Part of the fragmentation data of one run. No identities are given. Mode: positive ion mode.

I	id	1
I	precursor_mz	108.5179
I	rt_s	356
peak_mz;Abundance
98.513;100
87.005;70
97.513;19
96.008;17
97.775;10
96.517;9
98.674;5
88.604;3
$$$$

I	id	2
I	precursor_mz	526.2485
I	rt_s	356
peak_mz;Abundance
197.082;100
526.245;47
413.304;35
198.084;19
126.022;18
160.043;14
508.244;10
523.326;10
263.131;10
414.317;8
161.130;8
508.338;8
235.093;7
145.103;7
395.286;7
524.282;7
154.065;7
276.122;7
$$$$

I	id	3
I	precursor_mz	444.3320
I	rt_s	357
peak_mz;Abundance
444.331;100
165.094;20
269.186;15
149.100;14
428.295;11
183.116;10
137.135;9
379.227;9
426.257;9
373.197;9
272.173;9
335.225;9
409.270;9
425.273;9
425.234;9
105.070;8
213.122;8
266.823;8
$$$$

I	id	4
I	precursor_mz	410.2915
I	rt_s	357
peak_mz;Abundance
410.290;100
189.167;14
395.298;12
408.201;12
160.042;11
299.202;9
120.082;9
253.194;8
130.053;8
121.104;7
367.263;7
108.086;7
144.104;7
356.181;7
89.996;6
159.079;6
97.070;6
145.097;6
$$$$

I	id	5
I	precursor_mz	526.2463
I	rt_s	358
peak_mz;Abundance
197.082;100
526.247;39
413.305;20
198.085;15
276.125;14
263.130;12
237.111;11
401.230;11
506.332;10
160.043;10
182.058;9
508.243;8
414.312;8
524.659;8
523.279;8
231.103;7
523.319;7
395.293;7
$$$$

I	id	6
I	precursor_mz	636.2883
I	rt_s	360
peak_mz;Abundance
522.321;100
536.237;76
504.314;75
165.093;68
538.326;66
520.312;56
502.295;45
505.319;44
633.380;44
636.288;38
379.301;36
126.024;33
211.149;32
521.305;31
552.370;28
518.197;27
523.326;27
462.333;24
$$$$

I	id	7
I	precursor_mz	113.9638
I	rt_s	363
peak_mz;Abundance
113.965;100
108.009;27
90.948;19
108.999;16
102.028;12
92.949;8
89.952;7
107.948;7
108.944;6
111.038;5
$$$$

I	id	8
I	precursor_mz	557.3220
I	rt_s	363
peak_mz;Abundance
557.323;100
456.315;24
555.314;23
335.218;22
269.175;11
492.286;10
163.111;9
147.117;9
429.275;8
289.183;8
325.208;8
522.316;8
437.167;8
85.027;8
380.283;8
87.904;7
119.084;7
145.106;7
$$$$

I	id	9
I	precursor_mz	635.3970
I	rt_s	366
peak_mz;Abundance
635.395;100
563.378;31
522.319;20
502.292;14
520.309;13
504.319;12
564.382;11
536.226;11
539.325;9
462.273;9
537.244;8
538.324;8
505.320;6
633.341;6
633.385;6
159.115;5
556.323;5
500.168;5
$$$$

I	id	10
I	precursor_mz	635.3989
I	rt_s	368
peak_mz;Abundance
635.398;100
563.378;39
504.314;17
520.308;15
564.377;12
522.321;11
502.309;9
538.315;9
149.135;7
379.296;7
536.240;6
523.330;5
540.330;5
632.409;5
249.166;4
505.324;4
518.229;4
250.120;4
$$$$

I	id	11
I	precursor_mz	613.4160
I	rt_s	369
peak_mz;Abundance
131.070;100
117.090;28
611.360;16
471.272;14
489.286;14
593.312;12
223.155;12
533.205;11
569.236;11
591.257;11
305.189;11
187.146;11
160.043;10
454.268;10
189.111;10
98.065;10
449.207;9
520.261;9
$$$$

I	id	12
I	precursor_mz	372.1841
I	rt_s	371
peak_mz;Abundance
130.051;100
84.044;13
163.108;8
219.111;6
137.140;5
271.175;5
250.095;4
253.123;4
175.084;4
260.076;4
277.209;4
331.099;4
79.057;4
134.107;4
231.136;4
233.111;4
351.683;4
363.016;4
$$$$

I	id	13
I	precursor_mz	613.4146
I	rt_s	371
peak_mz;Abundance
131.070;100
189.111;53
611.335;46
117.090;32
171.114;32
160.044;29
610.307;26
471.281;25
149.091;24
213.067;24
613.409;24
447.311;23
166.057;22
233.160;22
145.102;20
610.367;19
502.241;19
528.201;19
$$$$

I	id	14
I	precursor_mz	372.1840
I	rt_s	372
peak_mz;Abundance
130.051;100
84.045;12
326.134;6
370.158;5
210.124;5
120.079;4
121.102;4
295.099;4
234.158;4
297.057;4
131.054;3
285.130;3
340.164;3
353.258;3
183.103;3
350.669;3
357.239;3
151.012;3
$$$$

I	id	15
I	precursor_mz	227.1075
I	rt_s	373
peak_mz;Abundance
227.106;100
117.069;12
150.914;10
177.071;9
209.094;9
149.061;8
86.098;7
178.081;7
143.997;7
163.944;7
120.080;6
145.992;6
114.974;6
119.978;6
181.977;6
183.080;6
204.010;6
115.075;5
$$$$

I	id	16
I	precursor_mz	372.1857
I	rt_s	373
peak_mz;Abundance
130.050;100
84.043;25
335.210;8
135.115;7
160.040;7
225.134;6
177.092;5
131.052;5
244.070;4
361.110;4
114.037;4
305.186;4
130.023;4
157.122;4
325.182;4
342.160;4
253.165;4
249.143;3
$$$$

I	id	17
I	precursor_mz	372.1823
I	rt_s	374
peak_mz;Abundance
130.050;100
84.044;11
225.134;6
321.129;5
350.689;5
110.070;5
138.993;5
361.192;5
314.208;4
370.297;4
131.106;4
335.213;4
237.100;4
178.965;4
269.125;4
98.061;4
146.107;4
207.043;3
$$$$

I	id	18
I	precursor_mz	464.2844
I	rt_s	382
peak_mz;Abundance
464.282;100
461.274;43
189.170;31
121.105;29
187.148;26
147.117;24
217.119;23
431.269;23
403.259;22
227.136;21
428.282;21
211.148;20
163.106;20
160.052;19
285.955;19
303.234;18
462.275;17
131.085;17
$$$$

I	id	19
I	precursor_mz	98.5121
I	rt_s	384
peak_mz;Abundance
96.009;100
87.004;86
90.010;13
88.002;10
77.999;9
$$$$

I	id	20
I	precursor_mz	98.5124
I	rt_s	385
peak_mz;Abundance
87.005;100
96.010;56
97.010;37
86.971;14
86.005;11
90.947;11
88.003;8
$$$$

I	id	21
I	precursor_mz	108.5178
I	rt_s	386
peak_mz;Abundance
96.009;100
87.003;68
97.012;20
98.012;19
105.013;17
99.947;13
$$$$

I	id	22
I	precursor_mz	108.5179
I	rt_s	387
peak_mz;Abundance
87.006;100
96.011;95
88.003;20
106.039;20
$$$$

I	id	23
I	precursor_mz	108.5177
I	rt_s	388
peak_mz;Abundance
87.006;100
96.008;71
98.017;33
81.030;22
82.118;17
89.981;17
97.999;16
82.919;15
$$$$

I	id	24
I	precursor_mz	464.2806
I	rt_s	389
peak_mz;Abundance
464.282;100
201.164;39
184.076;26
160.045;22
359.240;21
425.299;20
185.078;17
77.034;17
208.065;17
150.058;17
429.299;16
200.104;15
222.104;15
275.136;15
81.068;14
350.246;14
253.048;14
462.254;14
$$$$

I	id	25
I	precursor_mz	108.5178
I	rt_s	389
peak_mz;Abundance
96.009;100
87.005;83
99.947;21
98.014;21
77.998;19
94.015;18
95.010;18
97.948;15
99.015;13
$$$$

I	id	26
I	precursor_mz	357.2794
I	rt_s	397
peak_mz;Abundance
357.278;100
147.116;37
119.086;33
333.092;25
135.122;23
160.042;20
176.976;17
215.177;17
302.677;17
324.136;17
232.135;16
346.186;14
248.160;14
339.262;14
147.027;13
155.084;13
335.177;13
162.039;13
$$$$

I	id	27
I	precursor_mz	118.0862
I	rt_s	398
peak_mz;Abundance
118.086;100
76.934;6
$$$$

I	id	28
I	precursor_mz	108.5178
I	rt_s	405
peak_mz;Abundance
96.010;100
87.002;58
98.088;32
90.946;16
$$$$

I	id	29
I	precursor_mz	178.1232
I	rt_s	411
peak_mz;Abundance
178.125;100
144.014;13
119.047;8
130.050;8
126.974;7
157.081;6
$$$$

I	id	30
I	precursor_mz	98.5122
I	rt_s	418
peak_mz;Abundance
87.004;100
97.007;57
96.009;54
86.007;32
74.937;27
82.977;24
83.112;15
$$$$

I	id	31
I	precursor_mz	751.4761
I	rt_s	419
peak_mz;Abundance
751.479;100
679.461;18
680.465;17
749.433;5
707.898;5
747.400;4
719.078;4
748.855;4
387.123;4
716.659;4
131.062;4
186.089;4
549.592;4
249.122;4
335.150;3
313.207;3
448.191;3
682.474;3
$$$$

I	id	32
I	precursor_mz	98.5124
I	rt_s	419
peak_mz;Abundance
96.009;100
87.005;69
97.009;35
$$$$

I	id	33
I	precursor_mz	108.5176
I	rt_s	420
peak_mz;Abundance
87.003;100
106.015;38
77.999;32
98.016;18
96.013;14
$$$$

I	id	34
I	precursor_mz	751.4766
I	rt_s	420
peak_mz;Abundance
751.482;100
679.456;34
680.465;12
171.117;4
749.474;4
396.758;4
749.732;4
134.951;4
283.283;4
322.060;4
449.278;3
613.229;3
734.709;3
275.173;3
136.079;3
131.068;3
223.089;3
229.192;3
$$$$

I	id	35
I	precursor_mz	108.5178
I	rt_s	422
peak_mz;Abundance
96.010;100
87.004;32
77.998;18
97.011;16
95.013;14
100.012;14
78.100;10
$$$$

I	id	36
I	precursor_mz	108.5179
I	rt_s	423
peak_mz;Abundance
87.004;100
96.012;29
78.001;18
95.010;15
86.006;14
82.995;13
82.067;11
105.015;11
99.950;10
$$$$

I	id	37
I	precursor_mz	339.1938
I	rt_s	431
peak_mz;Abundance
337.248;100
201.102;65
230.147;59
165.057;58
242.158;56
196.111;52
324.134;49
113.944;45
201.082;45
126.972;42
276.124;42
155.108;41
217.014;41
252.126;41
266.144;41
301.055;41
151.076;39
193.084;39
$$$$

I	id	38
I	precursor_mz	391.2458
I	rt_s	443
peak_mz;Abundance
391.246;100
385.231;11
146.102;10
185.880;10
284.110;8
290.079;7
346.872;7
171.053;6
367.217;6
371.907;6
119.086;6
182.976;6
305.990;6
184.074;6
257.150;6
355.059;6
259.247;5
262.953;5
$$$$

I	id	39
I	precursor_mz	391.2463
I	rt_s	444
peak_mz;Abundance
391.245;100
323.088;10
221.111;9
251.146;9
269.194;9
332.106;8
161.080;8
183.114;7
302.014;7
329.241;7
373.292;7
247.165;6
322.992;6
333.029;6
367.176;6
148.048;6
157.108;6
192.107;6
$$$$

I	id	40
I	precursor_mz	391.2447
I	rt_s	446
peak_mz;Abundance
391.247;100
389.286;9
380.174;9
199.014;7
374.208;7
149.023;7
150.056;7
215.142;7
125.101;7
281.056;7
352.185;7
358.183;7
366.026;7
382.120;7
136.071;6
272.060;6
237.161;6
217.094;6
$$$$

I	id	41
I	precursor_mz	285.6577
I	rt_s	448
peak_mz;Abundance
118.920;100
277.156;96
139.061;80
154.943;75
185.126;75
232.124;67
269.854;61
205.012;59
184.076;55
248.238;55
253.110;51
265.143;51
269.236;51
116.974;47
248.259;45
278.786;45
124.939;43
258.044;43
$$$$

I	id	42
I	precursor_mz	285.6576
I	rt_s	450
peak_mz;Abundance
276.160;100
104.108;86
279.947;86
136.931;84
167.050;84
166.072;81
239.211;78
112.051;76
261.899;70
271.178;70
184.078;68
268.233;68
229.158;65
186.156;62
220.871;62
227.021;62
256.009;62
268.153;62
$$$$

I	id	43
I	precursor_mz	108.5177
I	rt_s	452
peak_mz;Abundance
96.011;100
87.004;59
90.948;45
86.007;24
106.016;23
98.012;22
88.942;18
$$$$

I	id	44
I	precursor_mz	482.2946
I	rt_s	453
peak_mz;Abundance
339.292;100
340.296;35
464.278;31
465.284;22
126.022;20
317.253;13
201.167;12
480.300;11
333.196;9
349.217;9
215.170;9
86.100;8
174.135;8
403.213;8
189.162;8
279.133;8
177.129;7
461.329;7
$$$$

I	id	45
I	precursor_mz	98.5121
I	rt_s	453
peak_mz;Abundance
96.010;100
97.010;86
87.004;74
95.995;38
86.006;36
88.003;19
$$$$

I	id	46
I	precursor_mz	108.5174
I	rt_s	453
peak_mz;Abundance
87.005;100
105.014;90
96.009;72
95.993;32
97.947;28
$$$$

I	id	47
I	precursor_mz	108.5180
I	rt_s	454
peak_mz;Abundance
96.009;100
88.005;40
87.005;28
105.021;26
85.007;24
77.999;20
98.007;10
$$$$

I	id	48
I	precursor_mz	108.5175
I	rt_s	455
peak_mz;Abundance
87.005;100
96.007;39
98.017;21
78.001;14
91.963;14
96.128;11
100.040;9
104.024;9
$$$$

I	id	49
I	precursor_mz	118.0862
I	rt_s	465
peak_mz;Abundance
118.087;100
75.044;7
$$$$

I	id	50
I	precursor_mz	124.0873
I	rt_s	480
peak_mz;Abundance
124.089;100
106.071;11
$$$$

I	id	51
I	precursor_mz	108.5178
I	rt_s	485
peak_mz;Abundance
96.010;100
87.003;73
98.008;24
99.010;22
$$$$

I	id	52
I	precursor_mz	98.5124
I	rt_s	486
peak_mz;Abundance
87.005;100
96.005;37
97.009;37
$$$$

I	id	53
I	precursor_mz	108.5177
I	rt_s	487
peak_mz;Abundance
87.005;100
96.012;69
97.008;37
78.000;33
86.008;26
105.019;22
106.009;19
$$$$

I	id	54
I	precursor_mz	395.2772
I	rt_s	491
peak_mz;Abundance
395.280;100
393.261;19
95.084;10
99.055;9
243.066;8
219.138;7
307.176;7
349.226;7
328.874;7
382.254;7
121.099;6
358.312;6
384.074;6
149.060;6
204.989;6
193.089;6
375.284;6
128.037;5
$$$$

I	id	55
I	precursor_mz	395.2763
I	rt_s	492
peak_mz;Abundance
395.276;100
393.262;17
155.009;10
147.116;9
151.039;9
361.317;9
393.213;8
288.024;8
111.082;7
217.105;7
357.277;7
217.170;6
88.031;6
341.005;6
95.054;6
227.099;6
299.179;6
242.037;5
$$$$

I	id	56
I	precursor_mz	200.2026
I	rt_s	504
peak_mz;Abundance
200.204;100
83.085;11
114.971;9
176.968;9
159.963;8
158.956;7
137.961;7
184.076;5
$$$$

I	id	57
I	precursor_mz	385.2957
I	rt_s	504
peak_mz;Abundance
385.296;100
334.853;14
178.064;13
329.286;13
176.144;12
162.075;12
201.163;11
285.040;11
146.993;11
383.263;11
228.975;10
369.212;10
383.144;10
333.119;9
366.844;9
189.171;9
147.116;8
223.204;8
$$$$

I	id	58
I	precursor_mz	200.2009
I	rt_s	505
peak_mz;Abundance
200.204;100
177.983;17
182.963;12
177.950;9
155.982;9
162.069;9
173.117;9
176.975;8
175.961;7
$$$$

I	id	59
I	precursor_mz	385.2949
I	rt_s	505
peak_mz;Abundance
385.290;100
118.090;12
262.132;10
191.081;10
249.227;9
137.130;8
287.957;8
344.711;8
187.162;8
372.689;8
205.973;7
270.901;7
85.050;7
145.992;7
160.045;7
303.059;7
114.036;6
291.261;6
$$$$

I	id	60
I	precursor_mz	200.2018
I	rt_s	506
peak_mz;Abundance
200.204;100
128.953;12
183.102;12
84.081;9
90.948;7
155.972;7
175.983;7
186.087;7
176.971;6
106.993;6
158.956;5
182.965;5
133.999;5
135.969;5
$$$$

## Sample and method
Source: Mus musculus
Acquired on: maXis
Preparation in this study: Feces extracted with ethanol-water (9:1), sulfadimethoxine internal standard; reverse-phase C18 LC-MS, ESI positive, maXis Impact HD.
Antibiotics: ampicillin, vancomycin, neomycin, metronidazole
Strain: C57Bl/6
Genotype: Cd8a knockout
Health: NASH, obesity, HCC,CD8KO, ABX
Material: feces
Treatment: high-fat diet
Extract: ethanol-water (9:1)
Method: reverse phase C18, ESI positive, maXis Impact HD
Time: 11 months
Data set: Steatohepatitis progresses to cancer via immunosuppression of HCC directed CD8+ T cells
